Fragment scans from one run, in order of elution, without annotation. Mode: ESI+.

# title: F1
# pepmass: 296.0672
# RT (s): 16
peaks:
83.061|4.3%
86.098|57.9%
104.109|100.0%
132.908|3.8%
152.052|3.5%
162.952|3.8%
164.935|4.0%
165.093|3.7%
169.987|22.2%
170.979|3.8%
180.906|23.4%
181.953|3.9%
181.991|2.7%
182.898|3.0%
185.959|5.7%
196.881|5.2%
198.875|2.8%
216.951|3.7%
226.020|5.0%
230.980|2.7%
236.995|17.5%
237.998|5.7%
248.893|2.5%
296.069|54.7%

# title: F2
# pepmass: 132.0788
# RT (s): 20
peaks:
86.076|4.7%
86.097|3.2%
87.057|19.6%
87.080|6.7%
90.057|100.0%
114.072|5.6%
132.079|80.9%

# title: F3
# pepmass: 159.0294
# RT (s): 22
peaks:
83.015|10.8%
83.051|84.3%
84.054|17.7%
84.085|22.5%
84.960|13.2%
86.996|34.8%
100.076|11.3%
101.063|100.0%
103.024|17.7%
103.041|16.2%
105.002|37.3%
107.002|19.6%
116.110|16.2%
120.042|14.7%
121.038|9.3%
126.938|16.7%
133.034|18.1%
149.038|26.5%
156.979|25.5%
159.031|72.6%

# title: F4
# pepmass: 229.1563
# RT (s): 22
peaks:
84.082|1.1%
96.083|14.9%
98.063|2.1%
112.056|1.9%
114.056|9.0%
114.094|4.0%
115.098|1.1%
124.080|2.7%
128.998|1.2%
132.109|2.1%
142.088|53.4%
143.088|1.9%
170.086|2.7%
184.015|2.0%
229.157|100.0%

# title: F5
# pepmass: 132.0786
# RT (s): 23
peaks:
86.099|7.5%
87.057|13.0%
87.081|7.7%
90.057|100.0%
91.060|2.5%
114.067|4.5%
115.052|2.6%
132.079|69.9%

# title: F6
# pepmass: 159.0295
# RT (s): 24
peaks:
83.050|45.6%
101.061|100.0%
102.973|15.0%
103.043|23.3%
106.004|10.9%
113.005|10.4%
114.059|13.0%
121.037|21.2%
130.068|16.6%
136.004|17.6%

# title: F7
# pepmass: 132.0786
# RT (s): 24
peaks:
86.098|8.1%
87.058|11.7%
87.081|8.1%
90.057|100.0%
91.059|3.4%
114.068|6.1%
115.052|2.3%
132.079|77.9%

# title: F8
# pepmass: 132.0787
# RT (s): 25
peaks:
86.074|2.2%
86.099|18.8%
87.058|14.5%
87.081|6.6%
90.057|100.0%
114.068|7.6%
115.052|2.8%
132.079|81.7%

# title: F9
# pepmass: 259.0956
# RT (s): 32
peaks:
80.052|15.2%
82.043|2.2%
83.088|2.3%
85.030|12.3%
86.100|10.0%
87.067|2.1%
91.062|2.8%
95.017|2.1%
96.047|7.7%
98.061|2.1%
98.983|2.5%
105.114|2.4%
106.032|4.5%
109.078|2.8%
110.043|2.6%
112.053|3.3%
123.057|100.0%
124.072|4.1%
125.003|5.0%
126.005|2.5%
128.991|2.1%
137.048|46.2%
137.086|2.5%
190.966|2.5%
215.145|2.0%
223.993|2.3%
256.942|2.1%

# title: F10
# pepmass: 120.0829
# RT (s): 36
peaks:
77.017|4.1%
81.038|4.0%
91.056|28.4%
92.025|14.2%
92.059|3.4%
93.073|10.3%
94.042|2.8%
94.069|2.7%
95.052|10.8%
102.047|3.0%
103.056|100.0%
105.018|2.5%
105.047|32.6%
118.068|4.4%
120.084|88.5%

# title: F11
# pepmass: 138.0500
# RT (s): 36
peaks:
82.042|26.3%
92.027|2.6%
93.010|2.7%
94.042|34.4%
95.043|3.2%
110.037|100.0%
111.037|2.1%
112.051|6.3%
119.037|69.8%
120.025|3.2%
128.047|2.3%
138.051|18.7%

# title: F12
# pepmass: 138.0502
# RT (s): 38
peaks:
82.042|31.6%
83.027|3.0%
92.028|3.2%
94.042|38.1%
95.045|3.0%
110.036|100.0%
112.054|7.0%
119.037|73.6%
120.023|3.6%
120.038|4.3%
128.047|2.2%
138.050|14.7%

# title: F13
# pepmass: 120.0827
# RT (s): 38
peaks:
77.040|4.9%
78.046|3.9%
79.057|5.5%
91.056|12.0%
93.073|19.7%
95.053|13.7%
95.080|3.8%
96.039|3.6%
100.070|4.3%
101.117|3.5%
102.047|2.8%
103.056|100.0%
104.058|5.3%
105.044|15.1%
106.031|2.4%
120.084|64.6%

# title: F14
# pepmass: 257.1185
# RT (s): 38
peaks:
77.930|11.1%
84.048|16.9%
84.087|11.4%
86.099|100.0%
95.027|7.7%
98.062|11.6%
104.109|7.0%
110.099|8.4%
113.109|7.9%
116.997|8.4%
118.942|8.1%
125.004|16.7%
126.031|8.8%
130.055|8.4%
132.103|25.5%
137.047|7.9%
139.024|6.5%
146.064|11.1%
150.949|9.3%
151.040|7.7%
159.020|6.5%
176.061|7.9%
176.147|11.4%
180.042|7.9%
184.073|7.0%
222.043|6.7%
233.929|7.4%
239.154|8.4%

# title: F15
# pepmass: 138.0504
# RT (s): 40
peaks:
82.042|29.5%
83.026|3.1%
92.026|3.5%
94.041|30.5%
95.046|2.1%
110.037|100.0%
111.037|2.5%
112.052|4.8%
119.037|72.5%
120.039|5.7%
128.045|3.3%
138.050|23.5%

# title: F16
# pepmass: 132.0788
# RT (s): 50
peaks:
79.001|15.1%
84.961|17.7%
86.008|14.7%
86.099|56.4%
87.082|10.3%
88.023|13.4%
90.058|91.8%
91.056|7.8%
102.049|14.2%
103.057|34.1%
105.014|18.5%
115.060|27.6%
116.064|14.2%
120.984|12.9%
122.020|14.2%
132.080|100.0%

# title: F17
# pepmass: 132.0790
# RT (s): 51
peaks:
85.052|10.2%
86.099|36.5%
90.056|47.2%
91.062|9.9%
95.050|6.7%
99.004|10.2%
103.055|23.6%
104.051|6.4%
132.079|100.0%

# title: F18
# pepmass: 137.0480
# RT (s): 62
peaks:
79.057|8.2%
82.042|18.5%
94.043|25.2%
100.932|4.9%
108.960|6.9%
110.040|8.2%
118.069|10.3%
119.039|17.5%
122.074|9.3%
137.048|100.0%

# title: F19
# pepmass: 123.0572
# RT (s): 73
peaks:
78.037|9.0%
79.043|3.3%
80.051|55.7%
96.045|11.8%
106.031|2.9%
107.026|1.3%
123.057|100.0%

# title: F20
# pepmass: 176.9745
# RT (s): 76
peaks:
78.998|7.4%
79.053|7.8%
86.083|13.8%
88.987|17.4%
95.012|13.8%
100.992|5.7%
117.022|13.5%
123.015|13.8%
130.066|100.0%
131.005|7.1%
131.068|8.2%
131.160|10.3%
131.976|6.0%
135.000|16.0%
136.935|7.1%
148.076|6.4%
149.025|13.1%
158.063|45.4%
159.961|9.6%
171.013|4.3%

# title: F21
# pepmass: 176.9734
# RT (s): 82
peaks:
81.071|7.8%
84.965|10.0%
90.947|7.8%
91.056|4.6%
104.064|7.1%
107.951|11.4%
118.947|9.5%
118.998|2.7%
120.083|5.1%
122.020|8.0%
124.053|3.9%
128.954|4.4%
128.988|7.5%
130.067|100.0%
131.068|5.4%
133.987|6.6%
136.955|7.8%
147.972|8.5%
153.016|7.1%
158.062|19.0%

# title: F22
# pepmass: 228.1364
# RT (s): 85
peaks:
74.978|14.6%
79.057|14.6%
84.958|11.4%
85.022|17.8%
90.949|26.5%
93.059|10.0%
100.113|14.6%
108.044|15.1%
109.029|18.3%
109.075|26.5%
110.075|20.1%
114.971|21.0%
118.946|15.5%
122.083|12.3%
128.065|10.5%
131.002|21.0%
131.976|16.0%
137.018|27.9%
137.094|17.3%
150.106|100.0%
154.944|15.1%
154.969|9.6%
161.011|14.6%
172.953|14.6%
181.958|17.8%
196.108|13.7%
197.117|29.2%
203.888|10.0%

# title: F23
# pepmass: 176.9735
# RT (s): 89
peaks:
88.971|7.5%
91.054|8.4%
93.023|11.5%
94.068|9.3%
95.048|7.5%
96.049|5.6%
98.975|8.7%
100.078|12.4%
100.996|11.5%
117.076|14.9%
117.936|6.2%
119.055|8.4%
121.040|11.5%
122.034|12.1%
125.961|9.9%
127.043|4.3%
129.071|9.9%
130.069|100.0%
132.049|9.9%
138.993|8.4%
149.011|5.3%
153.018|12.7%
158.061|28.9%
159.061|6.8%

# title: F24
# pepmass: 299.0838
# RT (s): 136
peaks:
83.064|2.4%
84.085|2.7%
85.032|2.8%
92.027|4.1%
94.041|4.1%
94.069|3.6%
95.088|2.1%
97.028|4.3%
98.026|2.6%
109.054|4.8%
110.073|5.3%
119.038|18.5%
136.064|100.0%
137.047|8.2%
137.064|11.3%

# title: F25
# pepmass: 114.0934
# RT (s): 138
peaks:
77.033|0.6%
79.058|15.0%
80.058|2.1%
86.065|2.1%
88.991|1.8%
90.952|10.8%
95.029|1.2%
95.073|1.3%
96.085|10.2%
97.065|1.7%
100.943|2.5%
108.959|2.3%
114.094|100.0%

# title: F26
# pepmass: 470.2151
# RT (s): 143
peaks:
79.057|4.5%
81.036|6.2%
84.046|15.6%
84.083|27.0%
86.098|63.4%
87.102|4.5%
91.056|7.0%
95.058|3.8%
98.986|8.7%
104.109|37.6%
105.117|4.3%
110.073|18.8%
115.090|4.8%
116.076|3.1%
120.083|17.6%
125.002|32.5%
127.090|4.0%
129.104|10.5%
136.083|4.6%
137.079|3.3%
171.113|3.5%
184.075|100.0%
185.079|6.1%
185.098|3.6%
226.125|3.9%
420.182|25.1%
422.193|5.8%
470.218|3.7%

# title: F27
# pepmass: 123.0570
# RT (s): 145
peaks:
80.052|100.0%
96.045|10.5%
105.070|2.9%
123.057|93.2%

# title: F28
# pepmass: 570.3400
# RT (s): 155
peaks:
81.072|2.5%
84.084|4.8%
86.098|47.6%
87.101|5.7%
98.984|6.5%
104.109|31.9%
125.002|31.0%
133.066|3.8%
166.066|2.9%
184.075|100.0%
185.075|5.0%
186.088|2.2%
220.172|2.7%
299.181|2.5%
380.242|2.4%
412.208|5.8%
413.202|2.3%
452.239|4.0%
516.306|2.3%
534.316|4.7%
552.327|6.5%
553.336|2.3%
570.333|9.1%

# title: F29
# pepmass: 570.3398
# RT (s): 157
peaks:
81.036|2.2%
81.074|5.2%
84.081|2.3%
85.032|2.4%
86.098|51.5%
87.101|2.0%
91.057|3.8%
95.093|2.4%
98.986|5.7%
104.108|29.4%
105.110|2.1%
125.000|51.2%
127.030|2.4%
129.102|2.7%
132.097|2.3%
136.091|2.0%
147.122|3.0%
153.072|2.2%
162.022|4.0%
184.075|100.0%
185.081|9.5%
227.116|2.2%
314.219|3.2%
452.236|6.8%
534.326|5.9%
552.326|7.4%
568.328|7.2%
570.334|5.4%

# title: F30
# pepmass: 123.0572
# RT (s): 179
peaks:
78.036|16.5%
80.051|100.0%
96.045|43.5%
106.029|9.2%
123.058|79.0%

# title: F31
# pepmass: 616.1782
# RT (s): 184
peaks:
86.099|2.3%
125.002|2.2%
184.076|3.7%
468.105|2.4%
469.110|2.6%
471.127|2.1%
482.122|3.8%
483.127|13.5%
484.131|4.8%
485.140|2.2%
495.149|2.4%
496.153|7.6%
497.145|39.2%
498.151|100.0%
499.154|31.6%
500.155|5.3%
555.167|4.9%
556.169|2.3%
557.164|65.8%
558.167|23.5%
559.170|4.2%
614.181|5.0%
616.177|60.4%

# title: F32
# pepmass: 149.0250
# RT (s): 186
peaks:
91.057|3.2%
93.035|22.1%
94.038|2.3%
111.047|13.9%
121.036|69.4%
122.045|3.2%
149.025|100.0%

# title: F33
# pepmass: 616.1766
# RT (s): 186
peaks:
184.075|2.5%
468.104|2.7%
482.120|3.1%
483.127|10.5%
484.131|4.6%
485.136|2.0%
495.141|2.9%
496.154|7.9%
497.142|34.9%
498.150|100.0%
499.152|33.0%
500.155|5.0%
555.166|4.0%
557.163|76.9%
558.165|28.4%
559.169|4.6%
614.184|4.2%
616.176|68.9%

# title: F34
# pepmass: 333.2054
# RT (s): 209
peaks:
79.059|19.1%
81.037|10.8%
91.055|13.2%
93.073|23.1%
95.051|19.9%
96.084|9.9%
103.056|9.4%
105.072|15.6%
115.052|10.2%
117.072|16.4%
123.047|21.2%
131.085|18.0%
142.082|12.1%
149.068|10.8%
157.104|9.4%
159.121|11.3%
165.979|9.7%
167.001|17.5%
185.097|16.7%
190.959|11.8%
195.107|11.6%
210.116|10.5%
225.041|10.5%
226.046|9.9%
231.090|11.8%
282.155|10.8%
331.222|11.6%
333.206|100.0%

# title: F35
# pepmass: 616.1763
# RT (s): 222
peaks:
86.097|2.7%
125.000|2.8%
184.075|3.8%
317.210|19.6%
318.216|6.0%
319.228|13.7%
468.103|3.3%
469.113|2.5%
482.122|2.3%
483.127|12.5%
484.134|5.6%
496.152|8.9%
497.141|32.6%
498.151|100.0%
499.152|32.9%
500.163|5.2%
528.119|2.5%
555.166|5.0%
556.157|2.2%
557.165|71.7%
558.167|32.1%
559.165|4.7%
614.180|6.8%
616.176|68.3%

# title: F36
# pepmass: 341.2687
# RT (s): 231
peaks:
79.056|10.2%
80.065|10.2%
81.072|9.9%
92.059|12.7%
95.087|13.8%
107.051|11.0%
116.974|9.9%
119.064|12.4%
122.086|13.1%
128.060|12.4%
131.023|20.5%
135.121|13.1%
138.125|12.0%
143.092|23.7%
144.995|13.8%
147.965|13.4%
149.136|15.6%
159.121|12.0%
167.088|19.1%
167.989|10.6%
172.088|10.2%
187.158|14.5%
216.002|10.2%
230.941|12.7%
293.213|18.7%
325.172|11.7%
325.226|10.6%
341.267|100.0%

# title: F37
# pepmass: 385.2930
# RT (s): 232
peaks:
84.076|8.7%
85.030|6.3%
95.087|7.4%
103.048|6.0%
108.086|7.6%
109.100|9.6%
111.071|14.5%
116.983|6.8%
122.899|6.8%
133.102|8.2%
136.061|7.4%
145.103|5.7%
156.949|8.2%
170.106|9.6%
171.016|15.6%
225.046|7.9%
225.131|8.5%
229.104|8.7%
231.054|6.0%
263.196|6.6%
293.212|8.2%
293.988|11.5%
353.102|7.9%
357.131|6.0%
383.260|8.7%
385.293|100.0%

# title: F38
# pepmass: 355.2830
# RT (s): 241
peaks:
79.060|11.4%
81.072|35.2%
83.087|9.8%
84.082|13.3%
91.057|7.9%
93.072|9.5%
95.054|10.6%
95.090|12.2%
97.067|7.6%
109.084|11.7%
109.104|7.6%
121.111|13.0%
123.085|8.7%
129.070|7.6%
133.066|9.5%
137.034|7.6%
142.968|10.8%
144.998|7.3%
171.019|11.1%
184.082|10.8%
200.010|7.9%
202.142|8.4%
205.104|9.8%
248.992|8.7%
263.040|7.6%
321.254|10.3%
353.238|8.1%
355.284|100.0%

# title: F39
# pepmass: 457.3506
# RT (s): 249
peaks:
77.008|2.6%
81.035|2.6%
91.058|2.6%
128.044|3.9%
132.998|2.7%
137.002|2.8%
141.049|3.0%
146.110|3.3%
147.117|3.6%
149.016|2.6%
167.038|3.1%
178.023|2.6%
183.067|4.2%
185.082|3.4%
190.986|2.6%
193.028|2.8%
202.117|2.7%
203.041|2.6%
209.064|2.6%
238.021|4.9%
257.971|3.4%
260.952|2.9%
304.205|4.0%
332.267|2.9%
337.219|2.5%
385.207|2.6%
441.306|3.1%
457.351|100.0%

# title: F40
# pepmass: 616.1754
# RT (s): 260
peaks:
77.060|2.4%
80.951|2.2%
86.098|3.0%
87.045|4.3%
97.067|2.2%
98.988|4.4%
99.086|2.6%
125.001|4.2%
184.075|13.1%
470.114|2.2%
471.123|2.3%
483.132|11.7%
484.132|7.1%
495.153|3.8%
496.158|6.1%
497.148|27.3%
498.150|100.0%
499.154|22.4%
500.151|4.9%
542.141|4.4%
555.170|7.1%
556.176|2.3%
557.166|68.3%
558.168|16.5%
559.167|4.2%
614.184|3.1%
616.177|75.5%

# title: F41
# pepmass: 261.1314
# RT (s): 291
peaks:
85.027|9.0%
115.057|13.2%
134.072|11.3%
188.085|21.7%
256.887|5.2%
259.285|11.3%
261.135|100.0%

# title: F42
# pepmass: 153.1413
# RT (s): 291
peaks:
96.085|20.6%
98.069|17.3%
133.977|11.0%
136.053|11.4%
144.051|14.3%
153.138|100.0%

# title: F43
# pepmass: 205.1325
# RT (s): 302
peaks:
85.030|100.0%
124.090|18.3%
140.051|13.9%
172.079|11.7%

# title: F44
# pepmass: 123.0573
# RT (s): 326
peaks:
78.037|9.1%
80.051|76.2%
81.053|2.2%
83.063|13.6%
96.042|8.2%
105.044|1.7%
106.034|4.4%
123.057|100.0%

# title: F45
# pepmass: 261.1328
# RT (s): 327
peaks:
74.939|12.3%
81.072|6.5%
82.069|11.9%
83.089|10.1%
92.953|12.3%
102.948|6.9%
103.050|11.6%
109.101|11.9%
135.089|7.6%
138.109|11.6%
175.074|4.0%
218.197|13.0%
228.899|7.9%
261.133|100.0%

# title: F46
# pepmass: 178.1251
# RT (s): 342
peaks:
91.056|100.0%
92.063|23.7%
97.079|15.9%
104.051|15.1%
105.059|18.1%
106.043|10.3%
119.046|4.7%
120.045|13.4%
134.073|9.9%
162.117|16.4%

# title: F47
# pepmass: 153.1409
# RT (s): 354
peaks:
95.063|7.7%
108.055|9.2%
109.077|7.1%
125.109|21.2%
136.070|6.1%
153.140|100.0%

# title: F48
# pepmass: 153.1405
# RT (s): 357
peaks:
83.064|9.0%
95.066|10.7%
110.071|6.8%
111.092|10.4%
125.111|4.8%
128.039|2.9%
135.045|8.2%
136.049|10.4%
137.099|9.9%
153.142|100.0%

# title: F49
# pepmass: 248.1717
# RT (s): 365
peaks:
83.063|24.1%
91.117|2.1%
106.070|5.7%
107.063|4.5%
124.088|100.0%
125.089|18.5%
148.091|24.3%
161.095|3.8%
165.116|7.4%
167.157|5.8%
189.115|8.6%
241.086|5.5%

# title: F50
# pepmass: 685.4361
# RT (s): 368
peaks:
81.078|2.1%
86.101|2.1%
95.040|2.2%
105.048|2.3%
125.002|5.2%
129.099|2.1%
135.101|2.6%
164.078|2.8%
184.075|10.2%
233.985|2.3%
253.193|2.7%
328.074|2.3%
383.158|3.5%
385.160|2.7%
400.255|2.2%
440.206|3.0%
496.262|2.5%
497.275|5.5%
503.361|2.4%
528.344|2.2%
552.346|2.2%
553.330|3.3%
609.401|2.8%
681.573|3.5%
682.565|8.0%
682.791|2.3%
683.572|3.3%
685.437|100.0%

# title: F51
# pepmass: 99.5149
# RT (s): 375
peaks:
80.000|9.9%
86.995|8.6%
88.007|26.0%
89.005|9.1%
92.949|9.1%
97.012|100.0%
98.009|20.3%

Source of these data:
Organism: Mus musculus
Acquired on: maXis
Health: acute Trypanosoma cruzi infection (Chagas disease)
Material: heart tissue
Project: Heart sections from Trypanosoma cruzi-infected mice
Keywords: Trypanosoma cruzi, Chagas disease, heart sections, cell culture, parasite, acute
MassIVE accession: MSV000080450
